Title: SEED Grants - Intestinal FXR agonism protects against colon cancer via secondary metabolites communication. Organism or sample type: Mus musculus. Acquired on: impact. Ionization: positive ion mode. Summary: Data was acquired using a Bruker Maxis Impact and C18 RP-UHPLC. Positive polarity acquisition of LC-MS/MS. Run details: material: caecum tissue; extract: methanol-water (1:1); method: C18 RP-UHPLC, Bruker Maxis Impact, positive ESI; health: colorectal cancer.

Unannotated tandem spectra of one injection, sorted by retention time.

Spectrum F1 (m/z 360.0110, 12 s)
{"mz_values": [333.246,331.215,313.201,295.189,349.224,334.259,315.232,307.250,341.236,239.988],
 "intensity_values": [100,74,35,19,16,15,12,11,11,11]}

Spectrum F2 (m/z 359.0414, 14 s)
{"mz_values": [269.047,301.038,359.044,204.022,199.988,257.048,132.002,255.028,146.019,226.004],
 "intensity_values": [100,46,42,30,27,20,20,18,18,14]}

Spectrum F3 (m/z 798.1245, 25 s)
{"mz_values": [160.075,622.029,161.078,177.102,623.034],
 "intensity_values": [100,21,11,8,3]}

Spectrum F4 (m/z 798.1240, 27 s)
{"mz_values": [160.075,622.029,161.079,177.101,623.034],
 "intensity_values": [100,19,10,7,3]}

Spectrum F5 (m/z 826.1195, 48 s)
{"mz_values": [622.029,188.070,623.033,205.096,189.074,624.035],
 "intensity_values": [100,29,12,8,3,2]}

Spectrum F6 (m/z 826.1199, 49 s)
{"mz_values": [622.028,188.070,623.030,205.096,189.072,146.059],
 "intensity_values": [100,30,13,9,3,3]}

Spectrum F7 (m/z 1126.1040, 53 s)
{"mz_values": [188.069,205.096,922.013,227.078,189.071,923.009,146.058,206.099,190.077,170.058],
 "intensity_values": [100,48,39,15,13,8,8,4,4,3]}

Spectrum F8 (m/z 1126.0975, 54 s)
{"mz_values": [188.070,205.097,922.010,227.079,189.073,206.100,144.080,146.059,923.024,228.082],
 "intensity_values": [100,59,29,22,12,9,6,5,4,3]}

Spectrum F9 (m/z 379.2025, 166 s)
{"mz_values": [116.070,195.112,120.080,237.134,274.153,209.139,112.087,155.081,243.088,371.207],
 "intensity_values": [100,67,65,60,43,42,36,35,33,31]}

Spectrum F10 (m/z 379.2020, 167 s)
{"mz_values": [116.070,120.080,195.112,237.132,371.207,209.139,254.161,112.086,192.113,274.154],
 "intensity_values": [100,71,45,36,34,32,31,26,22,20]}

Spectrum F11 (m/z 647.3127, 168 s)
{"mz_values": [647.311,227.065,525.273,169.099,245.075,466.233,175.119,503.258,625.292,474.751],
 "intensity_values": [100,33,26,16,12,12,11,10,10,9]}

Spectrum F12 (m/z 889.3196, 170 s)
{"mz_values": [874.426,849.841,849.340,417.123,875.428,850.344,246.155,302.098,552.189,580.188],
 "intensity_values": [100,57,51,41,37,31,25,25,21,21]}

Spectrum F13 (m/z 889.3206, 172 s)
{"mz_values": [874.426,849.843,849.341,417.123,875.430,246.155,302.098,850.342,187.070,346.088],
 "intensity_values": [100,56,50,48,42,40,26,24,24,22]}

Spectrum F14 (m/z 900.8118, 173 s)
{"mz_values": [860.836,860.333,246.155,849.840,874.425,861.334,849.341,850.348,875.428,861.838],
 "intensity_values": [100,100,69,51,49,43,24,24,20,20]}

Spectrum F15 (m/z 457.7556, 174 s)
{"mz_values": [442.239,229.118,299.214,370.253,443.238,183.113,425.212,228.130,327.216,294.147],
 "intensity_values": [100,33,19,19,16,14,14,13,12,10]}

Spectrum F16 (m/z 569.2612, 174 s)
{"mz_values": [227.065,189.087,171.075,272.132,169.095,436.230,396.701,141.099,289.162,245.073],
 "intensity_values": [100,67,47,44,42,39,37,36,35,31]}

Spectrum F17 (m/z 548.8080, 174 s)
{"mz_values": [183.148,155.081,489.254,463.754,488.263,211.143,127.086,268.166,286.150,240.170],
 "intensity_values": [100,98,70,67,60,60,49,48,36,34]}

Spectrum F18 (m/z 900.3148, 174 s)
{"mz_values": [860.329,860.826,861.341,246.157,874.431,562.198,890.414,849.350,217.081,429.161],
 "intensity_values": [100,80,74,66,59,52,48,46,44,41]}

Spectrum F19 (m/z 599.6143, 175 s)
{"mz_values": [445.251,217.081,189.086,574.294,120.080,171.075,129.102,175.118,446.252,388.228],
 "intensity_values": [100,59,56,47,38,33,31,29,20,19]}

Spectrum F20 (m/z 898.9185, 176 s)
{"mz_values": [898.918,217.080,661.326,318.129,244.129,445.252,790.880,346.123,774.412,791.380],
 "intensity_values": [100,9,7,6,5,5,5,5,5,5]}

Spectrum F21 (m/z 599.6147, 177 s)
{"mz_values": [445.251,217.081,189.086,120.080,574.294,175.118,171.075,129.102,446.253,226.118],
 "intensity_values": [100,62,59,47,42,36,35,34,20,19]}

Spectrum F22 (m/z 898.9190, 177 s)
{"mz_values": [898.918,217.081,661.327,445.253,244.127,318.128,346.123,774.408,562.200,175.117],
 "intensity_values": [100,12,11,7,7,6,6,6,6,5]}

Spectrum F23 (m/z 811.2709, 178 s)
{"mz_values": [718.326,205.081,629.278,417.125,187.070,719.328,401.165,314.133,695.213,383.156],
 "intensity_values": [100,86,51,46,42,35,32,31,29,26]}

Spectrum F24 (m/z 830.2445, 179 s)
{"mz_values": [790.265,790.766,791.268,205.080,718.324,782.277,793.271,187.070,417.126,782.786],
 "intensity_values": [100,75,33,28,24,24,21,15,15,13]}

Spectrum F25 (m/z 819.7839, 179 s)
{"mz_values": [718.326,205.081,629.278,187.071,719.327,417.124,782.281,695.216,401.164,346.086],
 "intensity_values": [100,82,46,44,32,32,26,25,24,24]}

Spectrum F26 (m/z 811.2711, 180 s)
{"mz_values": [205.081,718.325,629.276,187.071,417.124,314.134,719.327,401.166,695.217,136.075],
 "intensity_values": [100,100,53,53,44,37,37,34,32,29]}

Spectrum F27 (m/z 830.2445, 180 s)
{"mz_values": [790.264,790.764,791.269,205.080,187.071,793.275,417.125,718.322,782.281,824.257],
 "intensity_values": [100,90,30,30,27,26,24,21,19,18]}

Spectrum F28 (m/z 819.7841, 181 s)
{"mz_values": [718.327,205.080,629.280,187.070,417.124,719.327,302.097,580.185,552.194,695.216],
 "intensity_values": [100,88,50,48,42,32,32,31,29,27]}

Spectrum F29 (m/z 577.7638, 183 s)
{"mz_values": [120.081,189.086,217.080,129.101,171.076,199.069,244.128,129.065,226.119,231.097],
 "intensity_values": [100,93,84,51,50,37,36,33,29,25]}

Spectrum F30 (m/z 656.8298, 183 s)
{"mz_values": [216.098,559.285,333.186,199.071,227.100,324.154,188.101,199.108,188.077,462.234],
 "intensity_values": [100,30,25,24,17,13,13,11,11,11]}

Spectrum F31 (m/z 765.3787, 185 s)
{"mz_values": [765.378,233.165,261.159,505.223,120.080,274.101,289.147,217.081,330.177,534.254],
 "intensity_values": [100,75,65,60,59,44,43,39,30,28]}

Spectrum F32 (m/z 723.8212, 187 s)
{"mz_values": [723.819,203.101,140.070,129.102,609.270,551.270,559.241,226.123,346.115,231.094],
 "intensity_values": [100,44,17,16,13,13,13,11,11,11]}

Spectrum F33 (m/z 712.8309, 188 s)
{"mz_values": [175.105,203.102,289.151,129.102,118.086,232.128,505.225,231.095,244.126,660.287],
 "intensity_values": [100,56,56,48,41,40,33,31,30,29]}

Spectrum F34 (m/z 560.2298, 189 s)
{"mz_values": [189.086,217.080,171.075,129.102,120.081,203.102,129.065,175.109,144.066,153.066],
 "intensity_values": [100,81,74,63,45,38,37,35,34,32]}

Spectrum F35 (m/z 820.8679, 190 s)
{"mz_values": [175.107,217.081,289.149,505.225,189.086,820.865,274.103,232.128,118.086,129.102],
 "intensity_values": [100,88,79,60,39,35,32,32,30,29]}

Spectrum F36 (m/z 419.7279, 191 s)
{"mz_values": [129.102,157.098,294.179,214.117,161.076,230.150,195.111,113.075,84.079,395.224],
 "intensity_values": [100,31,29,20,16,15,14,10,10,10]}

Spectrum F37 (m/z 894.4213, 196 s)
{"mz_values": [894.426,277.117,477.235,505.229,289.152,418.192,588.262,618.305,249.124,372.191],
 "intensity_values": [100,61,56,53,50,41,38,30,28,25]}

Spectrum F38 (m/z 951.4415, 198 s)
{"mz_values": [951.441,505.223,334.140,120.082,418.190,663.299,187.070,447.222,289.152,645.284],
 "intensity_values": [100,56,53,20,19,17,16,15,15,13]}

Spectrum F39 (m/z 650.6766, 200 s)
{"mz_values": [553.301,182.079,136.074,553.801,239.099,165.055,193.093,129.102,554.319,566.316],
 "intensity_values": [100,88,65,62,42,28,24,23,22,22]}

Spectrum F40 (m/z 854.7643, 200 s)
{"mz_values": [313.186,157.131,412.255,228.134,685.356,136.075,323.207,200.138,376.220,185.129],
 "intensity_values": [100,55,42,37,29,26,26,24,22,21]}

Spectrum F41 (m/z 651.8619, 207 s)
{"mz_values": [120.081,165.100,543.325,276.131,186.090,255.146,622.032,272.166,259.104,273.122],
 "intensity_values": [100,58,31,30,27,26,23,22,21,21]}

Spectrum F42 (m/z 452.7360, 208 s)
{"mz_values": [263.138,237.133,408.232,120.080,209.139,380.238,361.190,157.107,155.082,264.139],
 "intensity_values": [100,44,41,38,27,25,24,23,20,18]}

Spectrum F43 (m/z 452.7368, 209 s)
{"mz_values": [263.138,120.079,408.233,237.134,112.086,361.187,157.107,371.208,209.139,274.153],
 "intensity_values": [100,60,53,34,30,30,28,27,26,25]}

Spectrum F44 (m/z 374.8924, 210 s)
{"mz_values": [120.080,136.076,103.054,227.113,129.100,226.161,137.077,262.152,119.051,372.236],
 "intensity_values": [100,41,22,15,13,13,10,9,9,7]}

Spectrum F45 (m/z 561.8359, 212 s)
{"mz_values": [233.164,120.082,261.159,474.303,136.076,350.233,561.837,129.100,431.761,350.729],
 "intensity_values": [100,48,45,45,44,44,43,35,34,20]}

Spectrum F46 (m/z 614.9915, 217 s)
{"mz_values": [288.201,315.128,186.088,129.106,244.088,289.204,169.057,175.118,532.275,298.100],
 "intensity_values": [100,43,38,27,26,26,25,24,23,23]}

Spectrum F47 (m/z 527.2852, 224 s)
{"mz_values": [136.074,239.106,321.180,110.071,346.204,361.178,421.240,320.673,129.105,115.091],
 "intensity_values": [100,92,55,52,46,43,43,41,39,37]}

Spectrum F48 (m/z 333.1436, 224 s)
{"mz_values": [149.060,105.034,331.212,178.992,228.979,166.077,209.144,277.028,150.065,195.061],
 "intensity_values": [100,77,28,9,9,8,8,8,8,8]}

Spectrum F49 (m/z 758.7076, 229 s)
{"mz_values": [216.097,242.149,105.067,329.180,324.153,258.107,217.099,227.102,355.043,159.090],
 "intensity_values": [100,18,18,17,15,14,13,12,11,11]}

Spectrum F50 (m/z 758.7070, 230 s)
{"mz_values": [216.097,329.180,242.148,105.065,227.104,199.071,565.256,324.154,329.146,217.101],
 "intensity_values": [100,27,19,19,17,16,14,12,10,9]}

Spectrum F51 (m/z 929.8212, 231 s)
{"mz_values": [327.214,272.171,371.240,619.842,541.343,611.303,511.262,328.212,620.347,457.197],
 "intensity_values": [100,52,39,33,27,22,21,21,19,18]}

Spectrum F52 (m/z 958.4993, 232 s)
{"mz_values": [958.494,827.400,810.382,272.182,828.406,300.167,399.198,669.299,714.321,286.115],
 "intensity_values": [100,27,23,20,19,19,16,15,15,13]}

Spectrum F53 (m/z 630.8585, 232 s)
{"mz_values": [133.084,437.237,349.181,287.146,331.173,177.114,261.130,129.054,569.317,111.044],
 "intensity_values": [100,66,44,43,40,37,32,29,29,28]}

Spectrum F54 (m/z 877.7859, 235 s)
{"mz_values": [272.170,371.240,619.838,620.340,541.347,457.196,669.404,171.110,497.727,695.306],
 "intensity_values": [100,70,43,42,36,30,26,22,20,18]}

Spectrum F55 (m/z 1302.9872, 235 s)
{"mz_values": [1302.993,1296.996,1221.294,942.442,732.437,1171.019,674.694,1114.082,1230.613,1279.088],
 "intensity_values": [100,8,6,6,5,5,5,5,5,5]}

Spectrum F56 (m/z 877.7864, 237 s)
{"mz_values": [272.171,371.238,541.345,619.843,457.188,620.336,310.138,669.404,171.110,782.486],
 "intensity_values": [100,67,56,53,50,37,35,34,34,33]}

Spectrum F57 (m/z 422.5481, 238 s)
{"mz_values": [159.091,130.065,225.171,242.196,228.028,355.284,132.080,170.058,253.165,183.149],
 "intensity_values": [100,95,61,56,31,31,27,26,24,23]}

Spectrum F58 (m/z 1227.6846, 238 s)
{"mz_values": [1227.683,1211.666,1210.650,698.414,225.166,279.088,1114.619,838.700,386.157],
 "intensity_values": [100,2,1,1,1,1,1,1,1]}

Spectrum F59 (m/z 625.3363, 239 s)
{"mz_values": [622.028,623.033,540.005,625.337,477.990,541.008,558.018,393.970,331.953,475.996],
 "intensity_values": [100,30,12,7,5,4,4,4,3,3]}

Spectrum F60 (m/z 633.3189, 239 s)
{"mz_values": [633.318,377.189,368.682,568.259,551.213,625.310,225.171,377.686,346.169,462.721],
 "intensity_values": [100,41,29,27,22,19,19,15,15,14]}

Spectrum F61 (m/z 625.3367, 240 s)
{"mz_values": [622.029,623.031,540.008,477.989,558.014,475.994,393.971,541.008,455.988,413.974],
 "intensity_values": [100,29,12,5,4,3,3,3,2,2]}

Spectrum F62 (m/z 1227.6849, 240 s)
{"mz_values": [1227.689,851.900,942.501,855.447,868.950,1187.765,758.616,707.887,818.629,1058.233],
 "intensity_values": [100,6,6,5,5,5,5,5,5,5]}

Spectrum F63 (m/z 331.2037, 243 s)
{"mz_values": [268.172,149.059,210.187,105.034,286.180,240.176,93.071,251.147,314.180,109.103],
 "intensity_values": [100,78,57,28,20,15,14,14,13,12]}

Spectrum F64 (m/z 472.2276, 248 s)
{"mz_values": [183.100,182.093,184.102],
 "intensity_values": [100,18,15]}

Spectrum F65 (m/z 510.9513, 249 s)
{"mz_values": [159.090,287.144,175.116,304.171,130.064,502.351,417.263,271.172,335.096,401.282],
 "intensity_values": [100,99,77,68,39,36,31,30,28,27]}

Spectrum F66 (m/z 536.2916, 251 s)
{"mz_values": [159.090,199.179,316.126,170.058,216.098,86.098,226.080,227.171,245.184,240.133],
 "intensity_values": [100,55,43,26,26,24,23,23,21,21]}

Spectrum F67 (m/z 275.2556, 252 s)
{"mz_values": [144.043,273.162,163.074,173.013,116.048,177.011,211.099,199.106,237.231,141.075],
 "intensity_values": [100,19,10,9,8,7,6,6,6,6]}

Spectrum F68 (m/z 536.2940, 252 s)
{"mz_values": [159.090,199.178,170.058,86.097,132.101,216.100,316.128,335.098,130.064,227.170],
 "intensity_values": [100,28,20,17,16,16,14,13,12,12]}

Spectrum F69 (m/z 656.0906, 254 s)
{"mz_values": [201.123,129.102,341.181,244.128,173.128,246.109,454.262,187.144,215.136,229.118],
 "intensity_values": [100,19,18,13,11,11,11,10,10,9]}

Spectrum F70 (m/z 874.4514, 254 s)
{"mz_values": [201.124,874.450,229.120,341.182,129.101,316.144,244.128,218.149,312.155,202.126],
 "intensity_values": [100,87,32,29,25,21,17,16,13,13]}

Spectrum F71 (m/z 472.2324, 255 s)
{"mz_values": [183.102,182.095,184.104],
 "intensity_values": [100,17,13]}

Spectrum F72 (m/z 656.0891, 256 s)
{"mz_values": [201.122,129.102,229.116,341.184,226.115,244.129,246.108,218.149,215.139,145.059],
 "intensity_values": [100,26,20,17,14,14,13,11,10,9]}

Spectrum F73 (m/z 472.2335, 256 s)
{"mz_values": [183.102,182.096,184.105],
 "intensity_values": [100,19,14]}

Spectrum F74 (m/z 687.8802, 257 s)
{"mz_values": [530.344,287.150,159.091,304.176,502.351,400.235,245.185,172.070,622.332,531.352],
 "intensity_values": [100,86,75,47,44,43,40,39,38,30]}

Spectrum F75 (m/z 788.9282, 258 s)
{"mz_values": [732.439,723.384,733.439,245.184,159.090,506.270,667.336,175.107,286.115,704.449],
 "intensity_values": [100,46,42,41,35,32,28,27,26,26]}

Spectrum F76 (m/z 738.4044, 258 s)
{"mz_values": [631.394,405.226,673.358,221.126,245.183,672.860,159.092,632.395,603.396,518.313],
 "intensity_values": [100,49,41,39,38,37,37,29,29,26]}

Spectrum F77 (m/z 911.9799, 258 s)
{"mz_values": [845.928,228.097,846.427,172.071,399.198,286.111,911.966,245.183,659.330,415.157],
 "intensity_values": [100,78,76,60,60,54,48,43,43,42]}

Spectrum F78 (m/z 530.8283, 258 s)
{"mz_values": [120.080,528.328,86.097,326.199,438.248,245.185,312.206,512.295,521.822,321.207],
 "intensity_values": [100,42,29,28,28,26,20,19,17,16]}

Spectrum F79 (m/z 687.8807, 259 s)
{"mz_values": [530.344,287.151,159.092,304.176,502.349,130.064,400.233,622.330,531.343,172.071],
 "intensity_values": [100,85,73,42,39,38,34,34,32,31]}

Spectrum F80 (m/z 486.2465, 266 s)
{"mz_values": [197.117,198.121,196.111,183.102],
 "intensity_values": [100,16,14,2]}

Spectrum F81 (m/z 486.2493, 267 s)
{"mz_values": [197.117,196.111,198.120],
 "intensity_values": [100,26,13]}

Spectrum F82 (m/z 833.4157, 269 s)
{"mz_values": [258.144,812.413,426.231,169.096,159.077,216.098,813.414,499.252,598.320,517.262],
 "intensity_values": [100,44,38,35,28,27,22,22,22,21]}

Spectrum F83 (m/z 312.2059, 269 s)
{"mz_values": [224.093,239.117,225.099,223.085,240.118,149.062,101.057,105.033,225.144,237.102],
 "intensity_values": [100,36,10,8,7,5,3,3,3,2]}

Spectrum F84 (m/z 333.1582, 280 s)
{"mz_values": [182.095,183.100,196.111,149.058,184.107,197.117,169.089,150.056,331.212,105.035],
 "intensity_values": [100,33,26,17,7,6,6,6,5,5]}

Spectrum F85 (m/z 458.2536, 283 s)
{"mz_values": [197.117,209.117,196.111,198.118,183.099,284.181,293.159,256.998,338.112,218.975],
 "intensity_values": [100,81,61,26,13,9,8,8,8,8]}

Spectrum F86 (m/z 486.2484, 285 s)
{"mz_values": [197.117,196.111,198.120],
 "intensity_values": [100,17,16]}

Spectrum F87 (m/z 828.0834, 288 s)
{"mz_values": [258.143,426.233,812.420,169.096,159.074,683.371,499.252,228.132,120.081,129.102],
 "intensity_values": [100,54,35,28,27,25,21,18,17,17]}

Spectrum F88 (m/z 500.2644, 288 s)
{"mz_values": [211.133,210.126,197.118,212.137,196.111,500.265],
 "intensity_values": [100,20,14,13,7,6]}

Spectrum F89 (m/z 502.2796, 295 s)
{"mz_values": [197.116,502.280,196.111,211.134,210.126,198.120,212.136,250.179,464.282,126.020],
 "intensity_values": [100,75,64,62,52,15,13,12,8,7]}

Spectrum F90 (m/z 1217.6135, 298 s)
{"mz_values": [217.117,864.403,1140.552,547.282,763.359,373.220,977.485,1211.593,676.325,865.411],
 "intensity_values": [100,39,33,31,29,21,21,21,19,18]}

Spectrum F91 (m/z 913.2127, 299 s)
{"mz_values": [864.410,217.117,763.360,136.077,865.412,764.363,185.126,547.281,157.132,373.216],
 "intensity_values": [100,80,80,73,51,49,45,40,38,35]}

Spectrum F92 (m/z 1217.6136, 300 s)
{"mz_values": [217.117,763.355,864.407,373.221,460.245,1140.559,977.489,547.285,1211.590,185.127],
 "intensity_values": [100,52,44,41,35,34,31,29,29,28]}

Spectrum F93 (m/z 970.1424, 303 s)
{"mz_values": [120.080,258.143,426.234,230.112,812.414,584.228,129.102,567.206,240.133,456.678],
 "intensity_values": [100,65,30,25,24,23,22,21,19,19]}

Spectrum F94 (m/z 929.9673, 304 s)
{"mz_values": [120.080,258.143,129.101,230.112,201.123,426.233,740.370,576.308,749.384,136.076],
 "intensity_values": [100,55,35,26,25,23,21,21,20,19]}

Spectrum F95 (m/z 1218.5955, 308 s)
{"mz_values": [258.143,204.086,366.137,290.087,138.054,120.080,385.135,168.065,440.174,186.074],
 "intensity_values": [100,82,77,73,70,50,36,35,30,29]}

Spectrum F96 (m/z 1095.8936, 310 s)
{"mz_values": [258.143,567.204,120.081,270.107,568.206,426.234,549.189,812.412,213.087,129.100],
 "intensity_values": [100,98,89,38,36,35,30,30,28,26]}

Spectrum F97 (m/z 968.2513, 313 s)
{"mz_values": [120.081,258.144,567.203,812.415,136.075,129.102,155.081,355.125,568.199,213.085],
 "intensity_values": [100,73,46,30,21,18,18,17,17,17]}

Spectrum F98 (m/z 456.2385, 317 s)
{"mz_values": [183.102,182.096,184.105],
 "intensity_values": [100,15,14]}

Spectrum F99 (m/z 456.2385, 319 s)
{"mz_values": [183.101,182.095,184.105],
 "intensity_values": [100,19,14]}

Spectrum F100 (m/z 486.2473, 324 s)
{"mz_values": [213.112,212.106,214.115,274.143,198.088,146.058,197.081,256.133,83.085,486.248],
 "intensity_values": [100,21,14,12,9,8,4,3,3,3]}

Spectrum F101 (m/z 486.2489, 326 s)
{"mz_values": [213.112,212.106,198.087,214.117,256.130,274.141,146.056,187.146,199.088,170.092],
 "intensity_values": [100,26,18,15,9,8,4,4,4,4]}

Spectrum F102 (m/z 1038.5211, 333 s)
{"mz_values": [688.400,801.484,240.133,689.398,565.754,587.356,509.208,474.266,361.182,742.360],
 "intensity_values": [100,84,40,35,35,34,34,34,30,28]}

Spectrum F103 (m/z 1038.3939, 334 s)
{"mz_values": [801.482,688.394,474.266,587.354,802.484,509.202,361.181,689.396,120.080,243.108],
 "intensity_values": [100,77,62,38,38,38,38,37,35,33]}

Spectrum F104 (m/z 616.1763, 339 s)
{"mz_values": [616.176,557.163,558.165,614.180,498.148,559.168,555.169,556.170],
 "intensity_values": [100,44,15,6,3,3,3,1]}

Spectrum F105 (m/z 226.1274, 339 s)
{"mz_values": [198.114,224.093,223.085,197.106,199.116,183.091,209.070,170.094,195.066,169.089],
 "intensity_values": [100,96,43,28,15,11,4,4,4,3]}

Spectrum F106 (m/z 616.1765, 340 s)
{"mz_values": [616.176,557.163,558.166,614.181,559.168,555.166,498.149,556.170,499.152],
 "intensity_values": [100,48,16,6,3,3,3,1,1]}

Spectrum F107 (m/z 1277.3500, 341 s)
{"mz_values": [615.169,1231.346,616.173,1232.349,571.176,1233.354,617.180,1229.350,572.180,613.172],
 "intensity_values": [100,69,58,58,22,21,13,9,8,8]}

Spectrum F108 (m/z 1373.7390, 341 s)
{"mz_values": [616.177,1373.737,617.179,618.177,614.178,1371.730,627.538,799.244,628.531,615.180],
 "intensity_values": [100,49,37,7,6,4,4,3,3,3]}

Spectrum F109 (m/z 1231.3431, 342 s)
{"mz_values": [615.170,616.172,1231.347,571.176,617.181,572.184,597.153,184.072,498.155,613.172],
 "intensity_values": [100,48,46,26,10,9,7,7,5,5]}

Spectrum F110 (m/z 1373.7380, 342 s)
{"mz_values": [616.176,1373.738,617.180,627.537,618.181,614.180,1371.734,567.212,184.071,628.537],
 "intensity_values": [100,55,37,6,6,5,3,3,3,3]}

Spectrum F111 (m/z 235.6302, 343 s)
{"mz_values": [183.101,197.118,184.105,182.093,196.113,181.087,117.057,169.087,164.986,166.074],
 "intensity_values": [100,42,16,16,14,12,8,7,7,6]}

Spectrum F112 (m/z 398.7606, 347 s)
{"mz_values": [337.204,319.194,338.208,355.211,163.014,320.194,331.207,296.295,86.096,297.292],
 "intensity_values": [100,36,28,23,17,14,13,13,11,8]}

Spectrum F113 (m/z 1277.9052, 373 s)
{"mz_values": [184.073,520.340,758.570,1277.905,759.575,521.344,185.076,760.579],
 "intensity_values": [100,29,27,15,11,7,5,4]}

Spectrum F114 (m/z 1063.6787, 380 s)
{"mz_values": [520.342,544.342,184.074,521.345,545.346,1063.678,104.108,542.324,502.333,483.251],
 "intensity_values": [100,96,45,25,25,23,18,12,6,6]}

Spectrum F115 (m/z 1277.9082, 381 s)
{"mz_values": [184.074,520.342,758.575,759.578,1277.909,521.345,185.077,760.578,104.108,502.331],
 "intensity_values": [100,46,37,16,14,13,6,5,3,3]}

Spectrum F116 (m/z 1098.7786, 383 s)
{"mz_values": [780.554,781.558,782.560,721.484,597.487,722.488,184.074,146.982,783.566,598.490],
 "intensity_values": [100,49,27,24,19,19,18,13,10,10]}

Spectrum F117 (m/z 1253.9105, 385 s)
{"mz_values": [184.074,496.343,758.575,1253.910,759.578,497.346,185.077,760.584,518.325],
 "intensity_values": [100,30,30,18,14,7,5,4,3]}

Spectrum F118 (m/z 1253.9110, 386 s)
{"mz_values": [184.074,758.574,496.342,1253.911,759.579,497.344,185.077,760.582],
 "intensity_values": [100,28,26,13,11,6,5,3]}
